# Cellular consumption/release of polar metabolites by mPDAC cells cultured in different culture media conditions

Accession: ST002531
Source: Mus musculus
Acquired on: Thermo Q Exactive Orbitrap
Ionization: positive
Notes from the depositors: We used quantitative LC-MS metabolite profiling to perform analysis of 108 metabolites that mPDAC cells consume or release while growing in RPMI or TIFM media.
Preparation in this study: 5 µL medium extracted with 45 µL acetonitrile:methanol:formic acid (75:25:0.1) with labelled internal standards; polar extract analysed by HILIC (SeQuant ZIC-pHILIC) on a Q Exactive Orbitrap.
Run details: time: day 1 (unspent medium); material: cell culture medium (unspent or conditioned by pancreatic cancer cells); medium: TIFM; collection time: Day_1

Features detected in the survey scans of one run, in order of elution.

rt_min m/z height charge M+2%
12.11 104.067 6.3e4 - -
12.13 380.895 4.2e4 - -
12.15 316.189 6.1e4 - -
12.15 261.953 4.7e4 - -
12.17 476.190 1.4e5 - -
12.17 114.063 5.5e4 - -
12.17 79.990 4.4e4 - -
12.19 315.199 2.9e5 - -
12.19 272.119 6.2e4 - -
12.19 114.071 4.6e4 - -
12.19 239.150 4.5e4 - -
12.19 300.893 4.1e4 - -
12.21 104.075 6.2e4 - -
12.23 164.931 1.6e5 - -
12.23 220.926 8.4e4 - -
12.23 405.201 5.8e4 - -
12.25 105.043 9.4e5 1 -
12.25 402.877 5.5e4 - -
12.27 162.097 8.9e5 - -
12.29 300.133 2.6e5 - -
12.29 318.143 1.0e5 - -
12.29 136.049 9.4e4 - -
12.29 335.159 4.5e4 - -
12.31 158.174 5.1e4 - -
12.31 290.099 4.5e4 - -
12.31 157.109 4.0e4 - -
12.35 114.063 4.8e4 - -
12.35 122.082 4.6e4 - -
12.35 212.954 4.4e4 - -
12.37 228.129 1.2e5 - -
12.37 212.105 8.0e4 - -
12.39 164.129 7.3e5 1 -
12.39 157.081 1.9e5 - -
12.39 308.082 6.4e4 - -
12.41 372.191 1.6e5 - -
12.43 307.084 6.8e5 2 -
12.43 159.499 5.5e4 - -
12.45 633.228 9.5e5 1 10
12.45 377.147 5.8e5 - -
12.45 287.137 3.3e5 - -
12.45 632.224 1.2e5 - -
12.45 315.159 1.1e5 - -
12.45 655.210 9.5e4 - -
12.45 212.085 8.7e4 - -
12.45 250.052 7.6e4 - -
12.45 679.105 6.4e4 - -
12.45 484.118 6.2e4 - -
12.45 376.143 5.8e4 - -
12.45 269.127 5.5e4 - -
12.45 637.987 3.7e4 - -
12.47 234.078 8.3e5 1 7
12.47 157.170 4.2e5 - -
12.47 635.143 3.7e5 1 10
12.47 317.118 1.7e5 - -
12.47 657.125 9.0e4 - -
12.47 212.106 8.7e4 - -
12.47 275.105 4.8e4 - -
12.49 105.074 3.5e5 1 -
12.49 302.148 9.5e4 - -
12.51 180.087 7.2e4 - -
12.51 159.497 4.9e4 - -
12.53 322.911 4.9e4 - -
12.53 181.140 4.9e4 - -
12.53 144.928 4.0e4 - -
12.55 128.954 2.9e5 - -
12.55 249.156 1.3e5 - -
12.55 137.083 6.0e4 - -
12.55 193.095 3.9e4 - -
12.57 261.122 4.6e5 1 -
12.57 272.119 1.6e5 - -
12.57 400.889 6.3e4 - -
12.57 239.150 4.0e4 - -
12.60 168.947 4.3e4 - -
12.62 129.076 3.7e4 - -
12.66 136.043 1.4e5 - -
12.68 164.921 1.4e5 - -
12.68 205.948 3.9e4 - -
12.70 142.939 1.8e5 - -
12.70 183.966 1.5e5 - -
12.72 198.191 5.4e5 - -
12.72 262.889 1.2e5 - -
12.72 257.933 7.0e4 - -
12.72 171.139 3.9e4 - -
12.74 228.124 7.2e4 - -
12.74 137.984 4.9e4 - -
12.74 197.187 4.8e4 - -
12.74 375.980 4.1e4 - -
12.76 189.160 1.1e5 - -
12.76 212.087 9.3e4 - -
12.76 252.978 5.9e4 - -
12.76 216.082 5.4e4 - -
12.76 190.958 3.8e4 - -
12.78 212.105 9.1e4 - -
12.78 129.019 4.7e4 - -
12.80 297.058 4.4e5 - -
12.80 193.035 8.9e4 - -
12.80 353.998 5.8e4 - -
12.80 356.948 5.4e4 - -
12.80 330.203 4.5e4 - -
12.82 230.991 2.9e5 - -
